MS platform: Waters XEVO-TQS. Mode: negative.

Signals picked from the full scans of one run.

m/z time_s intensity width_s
341.157 303 1.9e6 40
128.165 303 1.8e6 63
120.994 311 3.6e6 13
478.147 311 2.0e6 34
478.531 311 1.9e6 16
255.886 311 1.8e6 34
187.193 311 1.7e6 34
200.958 311 1.6e6 47
137.000 314 2.6e6 8
256.078 314 1.8e6 16
165.362 316 2.8e6 79
137.128 316 2.2e6 21
114.976 316 2.2e6 53
499.079 319 1.7e6 90
137.256 322 1.8e6 13
128.229 322 1.7e6 26
136.936 324 2.9e6 21
120.674 324 2.2e6 53
173.236 324 1.9e6 37
146.731 327 2.6e6 50
201.150 327 2.0e6 32
498.823 329 2.9e6 18
165.426 329 2.2e6 8
88.726 329 1.7e6 32
152.173 329 1.6e6 26
165.298 332 2.4e6 29
128.037 332 1.9e6 24
173.044 335 2.6e6 29
498.951 335 2.0e6 37
266.961 335 1.8e6 37
498.759 335 1.7e6 97
179.511 337 2.9e6 37
180.279 337 1.7e6 21
168.755 337 1.6e6 18
116.704 343 1.7e6 40
450.558 348 3.2e6 11
114.592 348 2.2e6 84
165.170 350 4.1e6 29
179.959 350 2.8e6 16
478.083 350 2.3e6 16
200.765 350 1.6e6 53
117.153 353 1.8e6 58
282.838 356 3.6e6 16
146.667 356 2.0e6 16
256.206 356 1.9e6 45
450.878 356 1.8e6 16
478.531 356 1.7e6 18
146.795 356 1.6e6 40
498.631 358 1.7e6 21
137.192 358 1.6e6 53
450.814 361 2.3e6 16
282.646 364 2.1e6 61
146.923 364 2.0e6 32
498.567 366 2.0e6 11
118.689 366 1.7e6 18
172.532 369 2.3e6 16
451.326 369 2.0e6 32
120.802 372 2.0e6 34
165.426 372 1.7e6 18
61.451 372 1.7e6 32
154.926 377 2.5e6 16
121.250 379 2.2e6 24
451.134 379 1.7e6 32
477.891 379 1.7e6 53
156.783 385 2.1e6 16
178.422 387 1.9e6 37
255.630 387 1.8e6 11
172.660 390 2.9e6 18
450.878 393 1.7e6 11
450.494 395 2.8e6 29
173.236 395 1.8e6 29
137.000 398 2.5e6 32
116.961 401 2.1e6 58
155.182 403 1.9e6 8
146.795 403 1.6e6 16
117.089 406 1.7e6 16
201.086 406 1.6e6 108
265.041 411 2.3e6 34
498.951 411 1.6e6 18
164.850 414 7.1e6 18
179.959 416 2.6e6 34
449.917 419 3.3e6 16
238.857 419 2.0e6 26
196.668 419 1.6e6 16
118.689 422 1.6e6 37
200.765 432 1.9e6 42
118.753 435 2.3e6 18
208.704 435 2.3e6 42
216.771 435 2.1e6 18
96.537 435 1.9e6 16
240.778 435 1.8e6 16
265.297 435 1.6e6 16
164.722 437 4.5e6 84
164.593 437 3.9e6 24
164.529 437 2.9e6 29
120.610 437 2.9e6 18
96.985 437 2.7e6 21
96.793 437 2.5e6 18
96.665 437 1.9e6 13
237.001 437 1.7e6 18
164.786 440 5.9e6 40
164.978 440 5.7e6 37
165.170 440 5.6e6 37
164.914 440 5.1e6 76
96.729 440 4.6e6 13
97.113 440 4.2e6 13
96.857 440 4.1e6 13
165.234 440 3.7e6 32
96.921 440 3.6e6 16
97.049 440 3.5e6 16
164.465 440 3.1e6 45
97.177 440 2.9e6 13
127.973 440 2.0e6 34
96.601 440 1.9e6 18
241.034 440 1.7e6 47
240.522 440 1.7e6 13
240.906 440 1.7e6 26
180.023 440 1.6e6 21
165.298 443 3.0e6 42
165.362 443 1.9e6 76
201.022 443 1.7e6 63
121.186 445 2.2e6 13
140.521 445 2.0e6 13
115.104 445 1.9e6 16
127.845 445 1.8e6 53
478.211 445 1.6e6 47
173.236 451 2.7e6 16
217.283 453 2.2e6 18
450.558 453 2.0e6 16
233.031 456 1.8e6 26
116.769 456 1.6e6 21
451.006 459 1.7e6 37
120.674 459 1.6e6 50
194.684 466 2.3e6 18
293.017 466 1.9e6 29
286.679 466 1.8e6 18
209.152 469 2.3e6 18
208.832 469 2.1e6 40
478.275 469 1.8e6 34
216.963 472 3.5e6 47
216.514 472 2.0e6 34
137.256 472 1.8e6 37
136.872 472 1.7e6 16
216.835 474 3.1e6 13
224.837 474 2.0e6 29
121.122 474 1.9e6 71
478.019 474 1.6e6 40
141.289 482 1.9e6 13
286.935 482 1.7e6 113
224.901 482 1.6e6 18
477.891 485 1.6e6 21
283.158 488 3.2e6 37
216.899 488 3.2e6 47
178.422 488 1.7e6 29
217.091 490 3.2e6 18
195.004 490 2.1e6 103
264.977 490 2.1e6 24
286.999 490 1.6e6 66
172.980 493 4.1e6 37
114.848 495 3.1e6 16
116.833 495 2.2e6 53
116.640 495 1.6e6 13
140.777 498 2.4e6 29
154.606 498 2.3e6 111
116.961 498 2.2e6 26
256.462 501 1.6e6 24
197.116 503 2.8e6 21
172.404 503 2.3e6 79
116.897 503 1.9e6 26
197.244 503 1.9e6 61
136.808 503 1.9e6 13
233.160 503 1.8e6 55
136.744 503 1.6e6 24
172.468 506 2.8e6 100
217.155 509 2.7e6 16
154.926 509 2.7e6 84
196.988 509 2.1e6 18
377.006 514 2.0e6 16
264.721 514 1.6e6 34
450.045 516 2.7e6 18
287.063 516 2.0e6 37
154.862 516 2.0e6 45
196.732 516 1.8e6 32
175.093 516 1.6e6 21
265.297 516 1.6e6 84
172.852 519 4.8e6 61
173.108 519 4.7e6 55
232.967 519 2.5e6 24
194.940 519 2.3e6 40
233.224 519 1.9e6 26
114.976 519 1.6e6 26
173.044 522 4.9e6 13
172.660 522 4.1e6 97
154.990 522 3.4e6 21
283.286 522 2.7e6 8
232.711 522 2.6e6 50
232.903 522 2.4e6 47
232.519 522 2.3e6 87
196.860 522 2.1e6 74
127.973 522 2.0e6 11
208.576 522 1.6e6 69
94.936 524 5.3e6 69
94.616 524 4.3e6 18
94.424 524 2.0e6 16
94.552 527 3.6e6 32
208.960 527 2.2e6 40
286.871 527 1.8e6 61
116.704 527 1.7e6 18
58.442 530 3.0e6 16
195.132 530 2.8e6 37
233.096 530 2.8e6 42
128.101 530 2.2e6 24
197.180 530 1.8e6 82
173.172 532 4.7e6 42
194.748 532 3.8e6 26
173.236 532 3.7e6 16
232.775 532 2.9e6 34
196.924 532 2.7e6 16
233.031 532 2.7e6 32
155.182 532 2.4e6 84
154.798 532 2.4e6 58
155.054 532 1.7e6 100
172.788 535 5.1e6 29
172.916 535 4.8e6 61
172.724 535 4.2e6 58
172.596 535 3.1e6 61
95.256 535 2.8e6 108
232.647 535 2.6e6 100
173.300 535 2.5e6 26
154.734 535 2.0e6 42
209.024 535 1.6e6 121
95.128 538 7.3e6 24
95.064 538 6.3e6 84
94.680 538 4.5e6 58
286.743 538 2.4e6 16
292.953 538 2.2e6 13
94.744 540 5.7e6 63
95.192 540 5.3e6 61
94.488 540 3.4e6 16
286.551 540 1.6e6 66
118.945 543 3.1e6 34
194.619 543 2.9e6 24
194.876 543 2.8e6 40
232.583 543 2.6e6 29
194.812 543 2.4e6 21
195.068 543 2.4e6 34
209.088 543 2.1e6 40
286.679 543 1.9e6 29
155.246 543 1.8e6 18
286.807 543 1.6e6 71
94.808 545 4.8e6 50
117.089 545 2.1e6 76
196.668 545 1.8e6 37
283.606 548 2.5e6 13
117.025 548 2.1e6 63
172.532 551 3.0e6 82
232.839 551 2.4e6 53
154.670 553 3.1e6 26
196.540 553 2.0e6 24
196.988 553 1.8e6 40
155.118 556 2.5e6 11
95.320 559 2.2e6 79
119.009 559 1.9e6 34
95.000 561 4.4e6 116
194.555 561 2.1e6 16
194.427 561 1.7e6 69
209.152 564 1.7e6 29
118.817 569 2.3e6 90
264.593 569 1.9e6 84
119.137 572 3.0e6 18
94.872 574 5.9e6 87
114.912 577 2.6e6 13
118.689 577 2.4e6 21
114.528 577 1.6e6 8
169.139 577 1.6e6 21
118.881 582 1.9e6 90
196.604 582 1.6e6 124
76.625 585 2.0e6 34
264.977 593 2.4e6 32
264.721 593 2.4e6 32
265.169 593 2.3e6 42
240.842 593 1.7e6 24
266.577 596 1.9e6 13
119.073 598 2.2e6 63
77.137 598 1.7e6 24
76.945 601 1.7e6 61
265.041 603 2.3e6 132
77.009 603 1.9e6 45
93.080 603 1.7e6 66
284.438 606 1.7e6 121
152.173 609 1.6e6 11
256.398 611 2.5e6 47
116.769 611 2.0e6 42
92.952 611 1.8e6 42
451.774 611 1.7e6 76
269.202 611 1.7e6 45
77.073 611 1.6e6 71
151.789 614 3.0e6 18
267.025 614 2.2e6 87
284.182 614 2.0e6 82
268.818 614 1.7e6 142
325.217 614 1.6e6 18
450.750 617 4.3e6 121
267.154 617 1.8e6 55
283.606 619 4.9e6 16
264.785 619 2.5e6 32
451.838 619 2.1e6 42
283.862 622 2.1e6 82
269.074 622 1.8e6 24
256.462 622 1.7e6 63
265.361 625 1.9e6 84
254.542 627 2.1e6 42
499.015 627 2.0e6 58
266.897 627 1.9e6 50
268.882 627 1.8e6 40
227.142 627 1.8e6 32
114.848 627 1.6e6 16
264.657 630 2.6e6 50
119.201 630 2.3e6 58
114.976 630 1.7e6 45
293.081 630 1.7e6 71
284.566 630 1.7e6 55
324.961 630 1.7e6 26
478.595 632 3.4e6 71
284.310 632 2.1e6 16
76.881 632 2.1e6 82
136.808 635 2.3e6 32
92.759 635 2.1e6 24
266.769 635 1.8e6 182
266.641 635 1.8e6 50
477.891 638 3.9e6 84
451.646 638 2.7e6 34
119.073 638 1.8e6 13
265.105 640 3.0e6 40
117.089 640 1.8e6 18
310.813 640 1.6e6 18
478.531 643 3.6e6 66
267.218 643 1.8e6 119
226.950 643 1.6e6 74
449.597 646 2.5e6 16
268.946 646 2.1e6 29
265.233 646 1.8e6 63
477.763 648 4.3e6 121
451.262 648 3.7e6 100
284.118 648 2.8e6 58
152.045 648 2.1e6 55
499.079 648 1.6e6 50
254.606 651 4.7e6 18
451.006 651 3.9e6 97
267.154 651 2.5e6 18
498.439 651 2.0e6 32
265.297 653 3.1e6 47
478.723 653 3.0e6 53
421.816 653 2.1e6 16
283.670 656 3.2e6 42
451.070 656 3.2e6 108
115.040 656 2.7e6 29
479.299 656 2.5e6 116
451.710 656 2.5e6 18
452.286 656 2.4e6 34
283.798 656 2.3e6 26
283.926 656 1.8e6 74
135.911 656 1.8e6 53
256.526 656 1.7e6 45
117.025 659 2.1e6 32
479.619 659 2.0e6 66
93.336 659 1.6e6 29
450.686 661 5.0e6 45
266.961 661 2.5e6 55
264.913 661 2.3e6 21
269.138 661 2.0e6 50
367.403 661 2.0e6 26
201.022 661 1.9e6 29
135.847 661 1.8e6 45
136.680 661 1.8e6 21
266.641 664 1.9e6 29
168.883 664 1.6e6 50
451.134 667 4.0e6 66
255.630 667 3.4e6 84
256.206 667 2.9e6 13
632.092 667 1.9e6 18
116.769 667 1.8e6 24
451.198 669 4.1e6 32
478.979 669 2.7e6 16
180.471 669 1.9e6 55
115.104 669 1.6e6 90
146.987 672 1.8e6 37
451.838 672 1.7e6 18
477.635 672 1.7e6 92
283.798 675 2.0e6 29
478.915 675 2.0e6 121
576.468 675 2.0e6 32
498.759 677 2.7e6 95
499.079 680 1.7e6 21
136.040 680 1.7e6 45
498.695 682 2.8e6 21
241.034 682 2.0e6 84
115.168 682 1.9e6 32
292.953 682 1.7e6 29
268.882 682 1.6e6 29
